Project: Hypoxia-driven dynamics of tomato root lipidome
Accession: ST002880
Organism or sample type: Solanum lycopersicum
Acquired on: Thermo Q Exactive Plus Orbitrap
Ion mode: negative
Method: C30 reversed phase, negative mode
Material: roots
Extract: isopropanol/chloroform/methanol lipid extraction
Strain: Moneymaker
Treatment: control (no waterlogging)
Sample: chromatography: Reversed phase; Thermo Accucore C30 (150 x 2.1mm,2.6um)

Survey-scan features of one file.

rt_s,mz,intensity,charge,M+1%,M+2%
2094,158.8920,9.2e4,-,-,-
2098,113.0239,2.7e5,-,-,-
2098,112.9974,9.0e4,-,-,-
2101,223.0456,8.2e4,-,-,-
2106,112.9802,2.9e5,-,-,-
2106,158.8920,7.4e4,-,-,-
2106,499.4355,7.0e4,-,-,-
2109,112.9446,2.6e5,-,-,-
2109,112.9976,8.7e4,-,-,-
2112,158.8921,8.4e4,-,-,-
2117,113.0594,5.6e4,-,-,-
2119,100.9322,5.2e5,-,-,-
2119,385.9388,5.5e4,-,-,-
2120,112.9805,2.9e5,-,-,-
2130,158.8920,9.9e4,-,-,-
2130,112.9975,7.8e4,-,-,-
2132,112.9809,2.9e5,-,-,-
2135,483.2116,1.6e5,-,-,-
2136,112.9454,3.0e5,-,-,-
2138,116.9195,2.1e5,-,-,-
2141,103.0386,2.7e5,-,-,-
2145,113.0227,3.8e5,-,-,-
2146,112.9803,3.4e5,-,-,-
2148,112.9975,9.8e4,-,-,-
2148,211.8458,5.5e4,-,-,-
2149,242.1760,4.9e4,-,-,-
2153,113.0225,2.9e5,-,-,-
2158,656.3388,6.0e4,-,-,-
2161,112.9803,3.0e5,-,-,-
2166,112.9804,3.0e5,-,-,-
2166,112.9892,2.9e5,-,-,-
2166,114.9885,2.3e5,-,-,-
2166,112.9917,9.9e4,-,-,-
2175,112.9976,8.3e4,-,-,-
2175,112.9723,7.2e4,-,-,-
2177,158.8921,9.9e4,-,-,-
2180,112.9457,2.9e5,-,-,-
2184,158.8921,1.2e5,-,-,-
2184,211.8457,4.9e4,-,-,-
2185,138.0185,4.1e5,-,-,-
2185,112.9803,2.7e5,-,-,-
2187,113.0229,3.9e5,-,-,-
2188,215.8681,4.8e4,-,-,-
2193,112.9976,8.2e4,-,-,-
2198,112.9982,5.3e4,-,-,-
2200,112.9802,3.0e5,-,-,-
2210,212.8452,4.9e4,-,-,-
2211,163.0027,5.6e4,-,-,-
2213,112.9460,2.9e5,-,-,-
2216,113.0230,3.6e5,-,-,-
2224,187.0605,5.3e4,-,-,-
2229,158.8921,1.1e5,-,-,-
2229,167.0704,5.1e4,-,-,-
2231,112.9803,2.9e5,-,-,-
2236,172.9404,4.8e4,-,-,-
2237,112.9462,2.6e5,-,-,-
2239,138.0185,4.1e5,-,-,-
2240,453.2261,8.2e4,-,-,-
2244,294.1795,7.9e4,-,-,-
2245,112.9805,3.4e5,-,-,-
2245,112.9982,7.4e4,-,-,-
2249,113.0232,3.8e5,-,-,-
2250,384.9354,4.7e5,-,-,-
2250,201.0762,7.4e4,-,-,-
2250,183.0655,7.3e4,-,-,-
2250,497.2523,6.8e4,-,-,-
2252,112.9808,2.5e5,-,-,-
2253,112.9804,2.9e5,-,-,-
2253,500.2016,8.8e4,-,-,-
2253,179.0553,5.1e4,-,-,-
2255,112.9448,2.9e5,-,-,-
2255,112.9975,7.9e4,-,-,-
2257,598.1913,1.3e5,-,-,-
2258,113.0229,3.9e5,-,-,-
2258,169.0497,7.0e4,-,-,-
2263,132.9222,5.5e5,-,-,-
2265,249.9781,3.4e5,-,-,-
2265,146.0237,4.8e4,-,-,-
2268,138.0185,4.1e5,-,-,-
2268,113.0238,2.5e5,-,-,-
2271,496.1891,7.8e4,-,-,-
2271,225.8970,5.9e4,-,-,-
2271,155.0339,5.6e4,-,-,-
2276,552.2023,5.4e5,-,-,-
2276,112.9803,3.1e5,-,-,-
2281,119.0337,5.8e4,-,-,-
2286,113.0228,3.9e5,-,-,-
2287,138.0185,3.9e5,-,-,-
2287,675.1438,4.7e4,-,-,-
2294,112.9457,3.0e5,-,-,-
2299,113.0228,3.7e5,-,-,-
2299,190.9998,6.3e4,-,-,-
2300,597.1889,2.9e5,-,-,-
2300,187.9411,1.2e5,-,-,-
2300,553.2051,1.0e5,-,-,-
2300,158.9900,6.7e4,-,-,-
2302,201.9402,2.7e5,-,-,-
2302,225.0613,1.0e5,-,-,-
2302,303.9135,8.4e4,-,-,-
2302,102.9553,8.4e4,-,-,-
2302,100.9447,6.5e4,-,-,-
2302,306.9193,5.3e4,-,-,-
2302,224.9988,4.9e4,-,-,-
2304,230.9313,5.4e5,-,-,-
2304,238.9320,3.9e5,-,-,-
2304,204.9398,3.8e5,-,-,-
2304,232.9297,3.7e5,-,-,-
2304,113.0235,3.0e5,-,-,-
2304,264.9345,3.0e5,-,-,-
2304,235.9308,2.8e5,-,-,-
2304,198.9411,2.4e5,-,-,-
2304,202.9391,2.3e5,-,-,-
2304,452.9228,2.2e5,-,-,-
2304,332.9220,2.0e5,-,-,-
2304,200.9395,1.5e5,-,-,-
2304,203.9404,1.5e5,-,-,-
2304,206.9419,1.4e5,-,-,-
2304,127.0364,1.4e5,-,-,-
2304,520.9101,1.1e5,-,-,-
2304,583.1369,1.0e5,-,-,-
2304,134.9199,7.8e4,-,-,-
2304,147.0652,5.6e4,-,-,-
2305,195.9915,2.9e5,-,-,-
2305,196.9463,1.3e5,-,-,-
2305,328.9039,1.3e5,-,-,-
2305,157.0107,8.7e4,-,-,-
2305,130.9564,8.2e4,-,-,-
2305,178.8875,7.3e4,-,-,-
2305,164.9466,5.2e4,-,-,-
2307,157.9000,3.7e5,-,-,-
2307,261.9142,2.8e5,-,-,-
2307,260.9162,2.3e5,-,-,-
2307,280.8983,2.1e5,-,-,-
2307,329.9018,1.1e5,-,-,-
2307,173.8951,9.3e4,-,-,-
2307,159.9818,9.0e4,-,-,-
2307,262.9118,6.2e4,-,-,-
2307,397.8891,5.3e4,-,-,-
2309,160.9727,5.4e5,-,-,-
2309,146.9207,4.0e5,-,-,-
2309,275.8957,3.4e5,-,-,-
2309,101.9227,2.7e5,-,-,-
2309,328.8314,2.2e5,-,-,-
2309,328.8101,2.2e5,-,-,-
2309,197.8559,2.2e5,-,-,-
2309,243.9056,2.1e5,-,-,-
2309,176.9124,2.0e5,-,-,-
2309,161.9176,2.0e5,-,-,-
2309,226.9623,1.5e5,-,-,-
2309,351.9071,1.5e5,-,-,-
2309,210.9159,1.4e5,-,-,-
2309,272.9015,1.3e5,-,-,-
2309,144.9162,1.3e5,-,-,-
2309,260.8437,1.2e5,-,-,-
2309,144.8653,1.2e5,-,-,-
2309,115.9405,1.1e5,-,-,-
2309,150.8885,1.1e5,-,-,-
2309,158.9096,1.0e5,-,-,-
2309,158.9674,9.4e4,-,-,-
2309,158.9229,8.7e4,-,-,-
2309,132.8719,7.9e4,-,-,-
2309,144.9587,7.5e4,-,-,-
2309,671.4658,5.1e4,-,-,-
2309,142.9795,4.9e4,-,-,-
2310,198.8638,4.0e5,-,-,-
2310,228.8534,3.1e5,-,-,-
2310,260.8990,3.1e5,-,-,-
2310,118.9351,2.8e5,-,-,-
2310,335.9123,2.6e5,-,-,-
2310,235.0847,2.6e5,-,-,-
2310,117.9237,2.4e5,-,-,-
2310,158.8921,2.1e5,-,-,-
2310,160.9782,2.0e5,-,-,-
2310,246.8236,1.9e5,-,-,-
2310,202.8567,1.7e5,-,-,-
2310,115.9149,1.7e5,-,-,-
2310,240.8250,1.4e5,-,-,-
2310,243.8240,1.2e5,-,-,-
2310,242.8231,8.3e4,-,-,-
2310,248.8258,7.7e4,-,-,-
2310,132.9273,7.5e4,-,-,-
2310,295.0065,7.3e4,-,-,-
2310,115.9251,7.2e4,-,-,-
2310,155.8859,6.0e4,-,-,-
2310,363.9437,5.0e4,-,-,-
2312,162.8924,4.4e5,-,-,-
2312,187.8880,4.4e5,-,-,-
2312,184.8890,4.3e5,-,-,-
2312,335.8561,4.2e5,-,-,-
2312,160.8917,3.2e5,-,-,-
2312,159.8928,3.2e5,-,-,-
2312,236.0826,3.0e5,1,14,-
2312,156.8938,3.0e5,-,-,-
2312,189.8882,2.6e5,-,-,-
2312,186.8873,2.4e5,-,-,-
2312,161.8930,1.8e5,-,-,-
2312,193.0376,1.8e5,-,-,-
2312,116.9237,1.8e5,-,-,-
2312,164.8945,1.7e5,-,-,-
2312,217.8534,1.6e5,-,-,-
2312,244.8229,1.5e5,-,-,-
2312,237.0801,1.2e5,-,-,-
2312,195.0327,9.1e4,-,-,-
2312,161.8846,8.9e4,-,-,-
2312,144.8967,8.4e4,-,-,-
2312,146.8974,7.3e4,-,-,-
2312,299.7765,7.3e4,-,-,-
2312,245.8240,7.2e4,-,-,-
2312,212.8491,7.0e4,-,-,-
2312,143.8978,6.5e4,-,-,-
2312,202.9284,5.0e4,-,-,-
2312,193.8787,4.8e4,-,-,-
2312,191.8830,4.8e4,-,-,-
2312,176.8868,4.7e4,-,-,-
2313,188.8870,4.1e5,-,-,-
2313,244.8486,3.3e5,-,-,-
2313,192.8897,2.4e5,-,-,-
2313,115.9153,1.8e5,-,-,-
2313,116.9682,1.4e5,-,-,-
2313,144.9787,1.2e5,-,-,-
2313,193.0274,7.3e4,-,-,-
2313,159.0397,7.2e4,-,-,-
2313,300.7843,7.1e4,-,-,-
2313,159.8838,7.0e4,-,-,-
2313,132.9715,7.0e4,-,-,-
2313,196.8783,6.9e4,-,-,-
2313,192.8819,6.8e4,-,-,-
2313,229.9369,6.4e4,-,-,-
2313,104.9275,5.4e4,-,-,-
2313,179.9830,5.2e4,-,-,-
2313,129.9200,4.8e4,-,-,-
2313,152.9854,4.8e4,-,-,-
2315,148.9379,2.0e5,-,-,-
2315,115.9594,1.8e5,-,-,-
2315,193.9307,1.7e5,-,-,-
2315,362.8756,1.4e5,-,-,-
2315,307.9045,7.5e4,-,-,-
2315,158.8850,5.1e4,-,-,-
2316,158.8921,1.7e5,-,-,-
2316,144.9283,1.1e5,-,-,-
2316,195.9305,8.5e4,-,-,-
2316,144.8670,8.0e4,-,-,-
2316,140.8988,7.9e4,-,-,-
2316,390.8706,6.3e4,-,-,-
2316,198.8846,5.6e4,-,-,-
2318,147.9201,5.0e5,-,-,-
2318,148.9177,3.9e5,-,-,-
2318,115.8797,1.5e5,-,-,-
2318,115.9607,1.5e5,-,-,-
2318,115.9405,9.8e4,-,-,-
2318,116.8872,9.2e4,-,-,-
2318,194.8826,8.1e4,-,-,-
2318,199.8825,7.1e4,-,-,-
2318,158.9106,5.7e4,-,-,-
2318,132.9264,5.3e4,-,-,-
2318,234.8196,5.0e4,-,-,-
2320,358.8262,8.0e4,1,32,-
2320,306.9064,6.4e4,-,-,-
2320,363.8760,4.8e4,-,-,-
2323,103.9298,7.1e4,-,-,-
2323,102.9364,6.0e4,-,-,-
2323,115.9278,5.7e4,-,-,-
2324,115.9252,9.2e4,-,-,-
2324,245.8486,7.8e4,-,-,-
2324,132.9171,5.3e4,-,-,-
2328,158.8921,8.6e4,-,-,-
2329,116.9237,1.0e5,-,-,-
2331,144.9163,1.1e5,-,-,-
2331,135.8936,9.7e4,-,-,-
2332,214.8588,6.7e4,-,-,-
2334,100.9245,4.8e5,-,-,-
2337,144.9174,1.1e5,-,-,-
2340,115.9151,1.5e5,-,-,-
2342,130.9277,4.2e5,-,-,-
2342,117.9238,1.9e5,-,-,-
2343,100.9286,4.8e4,-,-,-
2345,115.8785,1.6e5,-,-,-
2345,127.0387,7.6e4,-,-,-
2345,158.9676,5.7e4,-,-,-
2347,158.8921,7.9e4,-,-,-
2347,132.9272,5.4e4,-,-,-
2347,158.9816,5.0e4,-,-,-
2348,144.9281,1.0e5,-,-,-
2350,115.9159,1.6e5,-,-,-
2351,100.9245,4.0e5,-,-,-
2351,144.9801,8.2e4,-,-,-
2351,116.9691,6.5e4,-,-,-
2353,115.8793,1.3e5,-,-,-
2355,115.9607,1.1e5,-,-,-
2355,322.8869,6.5e4,-,-,-
2355,112.9883,5.2e4,-,-,-
2358,189.9307,7.5e4,-,-,-
2358,115.9249,6.4e4,-,-,-
2359,193.9307,1.2e5,-,-,-
2361,158.8921,6.9e4,-,-,-
2362,178.9482,6.5e4,-,-,-
2367,116.9237,7.7e4,-,-,-
2370,144.9790,9.0e4,-,-,-
2373,144.9174,8.1e4,-,-,-
2377,115.9606,1.1e5,-,-,-
2380,130.9277,3.3e5,-,-,-
2380,144.9281,9.4e4,-,-,-
2380,116.9313,7.9e4,-,-,-
2380,158.8920,7.5e4,-,-,-
2380,132.9275,5.2e4,-,-,-
2380,158.9815,4.8e4,-,-,-
2384,117.9177,5.1e5,-,-,-
2386,115.8782,1.2e5,-,-,-
2388,158.9678,4.8e4,-,-,-
2390,116.9237,8.4e4,-,-,-
2390,144.9775,7.4e4,-,-,-
2390,111.0074,5.2e4,-,-,-
2393,117.9177,5.4e5,-,-,-
2393,100.9245,3.7e5,-,-,-
2393,130.9277,3.2e5,-,-,-
2393,158.8920,6.8e4,-,-,-
2394,115.8794,1.3e5,-,-,-
2394,190.9277,7.6e4,-,-,-
2396,144.9162,1.0e5,-,-,-
2396,144.8658,8.1e4,-,-,-
2396,112.9800,5.5e4,-,-,-
2399,100.9245,3.8e5,-,-,-
2399,115.9153,1.4e5,-,-,-
2399,193.9306,1.3e5,-,-,-
2399,115.9596,1.2e5,-,-,-
2399,113.0231,1.2e5,-,-,-
2399,116.9237,8.6e4,-,-,-
2399,144.9787,8.2e4,-,-,-
2400,112.9978,6.1e4,-,-,-
2403,158.8921,6.0e4,-,-,-
2404,117.9177,5.3e5,-,-,-
2405,127.0389,9.2e4,-,-,-
2407,116.9329,6.4e4,-,-,-
2409,147.9201,3.7e5,-,-,-
2409,144.9283,8.8e4,-,-,-
2413,114.9327,5.4e5,-,-,-
2413,115.8784,1.2e5,-,-,-
2416,115.9151,1.2e5,-,-,-
2417,112.9977,5.2e4,-,-,-
2419,115.9152,1.1e5,-,-,-
2422,116.9689,5.8e4,-,-,-
2427,144.9283,9.1e4,-,-,-
2428,115.9157,1.2e5,-,-,-
2428,144.9174,9.6e4,-,-,-
2429,115.9153,1.2e5,-,-,-
2429,116.9237,8.8e4,-,-,-
2430,147.9201,3.5e5,-,-,-
2430,101.9227,9.5e4,-,-,-
2430,144.9778,6.8e4,-,-,-
2431,116.8870,5.2e4,-,-,-
2435,116.9676,5.9e4,-,-,-
2438,144.9163,9.1e4,-,-,-
2442,144.8668,7.0e4,-,-,-
2443,115.9151,1.1e5,-,-,-
2443,115.9160,9.5e4,-,-,-
2444,117.9177,5.2e5,-,-,-
2444,144.9165,9.2e4,-,-,-
2444,176.9123,7.0e4,-,-,-
2444,112.9978,6.5e4,-,-,-
2449,144.9176,7.2e4,-,-,-
2451,117.9177,5.4e5,-,-,-
